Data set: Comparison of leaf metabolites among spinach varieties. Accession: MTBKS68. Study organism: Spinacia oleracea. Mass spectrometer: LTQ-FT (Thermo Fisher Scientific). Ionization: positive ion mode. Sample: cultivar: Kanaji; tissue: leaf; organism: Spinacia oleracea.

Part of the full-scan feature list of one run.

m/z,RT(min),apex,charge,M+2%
376.038,51.89,4.6e5,1,79
235.180,51.89,3.0e5,-,-
380.032,51.89,1.1e5,-,-
609.281,52.18,4.0e5,1,-
378.035,52.18,3.8e5,1,30
235.181,52.18,3.0e5,1,-
401.284,52.21,5.5e4,1,-
235.180,52.24,2.6e5,1,-
235.180,52.49,2.3e5,1,-
377.041,52.59,5.9e4,-,-
235.180,52.76,2.6e5,1,-
377.041,52.76,5.9e4,-,-
236.184,52.79,5.1e4,-,-
376.038,52.86,3.3e5,-,-
380.032,53.05,8.3e4,-,-
235.180,53.08,2.3e5,-,-
607.292,53.08,9.7e4,1,-
617.420,53.22,2.1e5,1,7
599.409,53.25,8.6e5,1,11
766.547,53.34,8.3e4,1,16
235.180,53.37,2.2e5,-,-
380.032,53.41,7.3e4,-,-
583.415,53.58,7.2e4,1,7
601.426,53.58,6.9e4,1,10
615.405,53.61,5.4e4,1,-
235.180,53.99,2.4e5,1,-
380.032,53.99,8.5e4,-,-
792.563,54.02,1.5e5,-,-
377.041,54.02,4.8e4,-,-
793.567,54.19,7.2e4,1,-
613.483,54.32,1.5e5,1,8
806.579,54.46,6.3e4,1,14
1123.679,54.67,1.4e5,1,22
235.180,54.71,2.6e5,1,-
377.041,54.71,4.8e4,-,-
377.041,54.95,5.1e4,-,-
376.038,55.09,5.6e5,-,-
380.032,55.09,1.5e5,1,-
540.947,55.09,1.0e5,-,-
379.038,55.09,6.5e4,-,-
236.184,55.09,5.5e4,-,-
380.032,55.19,1.5e5,-,-
235.181,55.28,2.3e5,1,-
377.041,55.44,6.1e4,-,-
379.039,55.57,7.2e4,-,-
235.180,55.74,2.6e5,1,-
380.032,55.74,1.3e5,1,-
377.041,55.74,8.1e4,-,-
236.184,55.74,5.1e4,-,-
376.042,56.14,5.0e4,-,-
377.042,56.23,7.3e4,-,-
609.263,56.44,5.2e4,-,-
378.035,56.47,5.3e5,1,29
377.042,56.47,8.2e4,-,-
810.400,56.47,7.2e4,-,-
236.184,56.47,5.6e4,-,-
376.043,56.50,5.6e4,-,-
376.038,56.71,5.1e5,-,-
378.035,56.71,5.0e5,-,-
376.043,56.74,5.1e4,-,-
235.181,56.93,2.4e5,-,-
